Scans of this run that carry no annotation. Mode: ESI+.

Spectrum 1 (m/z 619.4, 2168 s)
225.1 0.236 | 266.0 0.208 | 299.2 0.310 | 315.3 0.213 | 337.1 0.227
339.2 0.218 | 562.0 0.208 | 617.4 0.343 | 619.4 1.000 | 619.5 0.306

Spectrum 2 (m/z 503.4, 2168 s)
229.0 0.177 | 282.2 0.195 | 334.7 0.180 | 347.2 0.229 | 439.5 0.177
459.1 0.199 | 492.0 0.211 | 501.3 0.402 | 503.3 0.237 | 503.4 1.000

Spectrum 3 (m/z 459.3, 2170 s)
226.9 0.151 | 263.6 0.165 | 310.6 0.205 | 346.2 0.156 | 399.8 0.193
419.2 0.196 | 429.3 0.148 | 443.8 0.148 | 459.3 1.000 | 459.6 0.168

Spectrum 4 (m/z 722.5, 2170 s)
177.1 0.478 | 242.0 0.284 | 278.9 0.361 | 347.2 0.348 | 399.1 0.284
518.8 0.290 | 627.0 0.361 | 722.4 0.303 | 722.5 1.000 | 722.5 0.516

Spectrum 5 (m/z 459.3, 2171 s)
151.1 0.266 | 274.2 0.243 | 369.3 0.261 | 384.3 0.225 | 394.3 0.229
417.1 0.220 | 419.2 0.532 | 445.4 0.229 | 459.3 1.000 | 459.4 0.243

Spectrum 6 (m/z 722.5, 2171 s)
227.0 0.542 | 311.2 0.660 | 337.1 0.575 | 357.6 0.521 | 587.8 0.553
608.8 0.627 | 619.4 0.755 | 658.4 0.532 | 680.8 0.542 | 722.5 1.000

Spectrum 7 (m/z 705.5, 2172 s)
214.5 0.496 | 227.0 0.735 | 305.3 0.419 | 419.2 1.000 | 420.2 0.487
495.3 0.419 | 691.4 0.496 | 703.5 0.701 | 705.5 0.539 | 705.5 0.581

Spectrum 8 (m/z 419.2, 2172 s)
119.1 0.165 | 208.2 0.184 | 256.1 0.188 | 272.5 0.165 | 332.2 0.177
397.0 0.206 | 416.3 0.235 | 417.2 0.250 | 419.2 1.000 | 419.3 0.357

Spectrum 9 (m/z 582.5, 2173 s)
179.5 0.314 | 204.2 0.314 | 233.2 0.314 | 255.2 0.461 | 283.3 0.746
473.1 0.461 | 490.8 0.314 | 580.2 0.296 | 582.3 0.320 | 582.5 1.000

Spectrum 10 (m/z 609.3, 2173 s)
180.2 0.324 | 202.9 0.352 | 213.1 0.310 | 394.8 0.430 | 444.2 0.317
566.8 0.401 | 606.4 0.507 | 609.3 1.000 | 609.4 0.570 | 609.5 0.331

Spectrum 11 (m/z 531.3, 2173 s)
311.3 0.378 | 341.2 0.378 | 365.2 0.386 | 367.2 0.465 | 400.8 0.346
466.9 0.346 | 499.8 0.370 | 528.6 0.362 | 529.3 0.472 | 531.4 1.000

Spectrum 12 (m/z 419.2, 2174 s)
119.1 0.281 | 135.1 0.306 | 191.2 0.245 | 229.3 0.240 | 252.7 0.240
280.9 0.260 | 308.9 0.377 | 399.4 0.260 | 416.3 0.459 | 419.2 1.000

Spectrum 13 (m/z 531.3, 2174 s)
76.6 0.170 | 154.1 0.139 | 319.2 0.150 | 338.2 0.170 | 353.1 0.156
358.9 0.139 | 448.3 0.136 | 529.8 0.207 | 531.2 0.167 | 531.4 1.000

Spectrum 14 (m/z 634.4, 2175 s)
124.6 0.716 | 349.2 0.556 | 362.9 0.593 | 362.9 0.580 | 430.9 1.000
469.8 0.568 | 530.7 0.580 | 631.3 0.556 | 634.4 0.605 | 634.5 0.975

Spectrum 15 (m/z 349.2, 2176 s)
136.1 0.274 | 149.0 0.280 | 219.1 0.292 | 220.1 0.314 | 279.2 0.274
282.1 0.269 | 306.7 0.354 | 312.7 0.292 | 338.2 0.280 | 349.2 1.000

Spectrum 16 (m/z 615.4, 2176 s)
141.1 0.437 | 149.0 0.460 | 176.0 0.437 | 221.1 0.357 | 255.2 0.571
423.3 0.444 | 494.7 0.389 | 500.1 0.373 | 612.3 0.587 | 615.4 1.000

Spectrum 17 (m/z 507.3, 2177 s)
214.4 0.381 | 227.2 0.507 | 361.3 0.410 | 379.3 0.418 | 429.6 0.366
492.9 0.358 | 504.3 0.403 | 505.3 0.589 | 507.3 1.000 | 507.3 0.948

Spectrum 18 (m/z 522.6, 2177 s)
90.0 0.260 | 328.5 0.245 | 379.6 0.288 | 386.5 0.236 | 387.2 0.241
499.0 0.250 | 507.3 0.245 | 507.5 0.307 | 522.6 1.000 | 522.7 0.297

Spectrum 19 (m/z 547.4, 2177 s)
189.2 0.450 | 199.1 0.417 | 282.0 0.433 | 298.4 0.492 | 301.2 0.450
302.2 0.525 | 479.4 0.450 | 545.3 0.500 | 545.4 0.467 | 547.4 1.000

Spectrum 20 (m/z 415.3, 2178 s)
115.6 0.333 | 139.6 0.347 | 161.0 0.340 | 227.2 0.333 | 243.6 0.408
282.9 0.367 | 320.9 0.395 | 322.9 0.374 | 415.2 0.483 | 415.3 1.000

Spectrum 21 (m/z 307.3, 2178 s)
92.8 0.439 | 123.0 0.424 | 135.1 0.409 | 169.0 0.477 | 212.2 0.455
231.2 0.424 | 250.9 0.508 | 305.2 0.447 | 305.2 1.000 | 305.3 0.674

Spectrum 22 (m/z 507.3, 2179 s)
188.1 0.190 | 215.1 0.194 | 227.2 0.198 | 303.9 0.194 | 349.4 0.202
505.1 0.181 | 505.8 0.202 | 507.3 1.000 | 507.4 0.177 | 507.5 0.222

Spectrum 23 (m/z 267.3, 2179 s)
96.0 0.378 | 97.1 0.439 | 109.1 0.378 | 117.0 0.351 | 123.1 0.514
212.1 1.000 | 221.1 0.365 | 251.2 0.351 | 254.1 0.412 | 257.1 0.351

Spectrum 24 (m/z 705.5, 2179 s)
177.1 0.304 | 237.1 0.292 | 319.2 0.298 | 636.3 0.287 | 672.4 0.316
702.9 0.398 | 703.5 0.556 | 705.5 0.292 | 705.5 1.000 | 705.8 0.327

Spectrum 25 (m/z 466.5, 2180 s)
95.0 0.201 | 227.2 0.205 | 280.2 0.234 | 312.2 0.243 | 431.8 0.205
433.2 0.201 | 443.6 0.239 | 463.3 0.418 | 463.8 0.209 | 466.5 1.000

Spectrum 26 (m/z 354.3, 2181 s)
97.1 0.276 | 191.6 0.282 | 223.6 0.271 | 231.2 0.287 | 302.7 0.271
315.3 0.309 | 331.3 1.000 | 332.3 0.271 | 333.8 0.282 | 334.3 0.287

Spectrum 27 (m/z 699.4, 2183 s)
142.1 0.174 | 288.9 0.174 | 306.1 0.188 | 312.3 0.195 | 427.2 0.168
430.9 0.188 | 519.0 0.171 | 697.4 0.242 | 697.4 0.181 | 699.4 1.000

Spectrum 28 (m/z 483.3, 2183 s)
186.9 0.562 | 450.8 0.562 | 457.2 0.686 | 459.2 0.697 | 480.6 0.584
481.3 1.000 | 481.4 0.798 | 483.3 0.955 | 483.3 0.674 | 483.4 0.573

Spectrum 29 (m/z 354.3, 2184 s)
46.3 0.264 | 99.1 0.309 | 147.1 0.270 | 270.1 0.259 | 288.9 0.287
313.3 0.270 | 314.3 0.292 | 315.3 0.292 | 331.3 1.000 | 354.3 0.798

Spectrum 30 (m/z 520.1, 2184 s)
317.0 0.191 | 401.1 0.180 | 463.1 0.371 | 465.1 0.186 | 479.1 1.000
479.2 0.180 | 480.1 0.296 | 481.1 0.449 | 482.1 0.186 | 518.4 0.180

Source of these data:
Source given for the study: mouse
Mass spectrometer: maXis
Study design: Mass spectrometry of mouse samples from a maternal immune stimulation model of autism. Samples cover feces, intestine, cecum, brain and serum, plus plant feed and control runs.
Dataset: Autism MIA mouse model 20140808
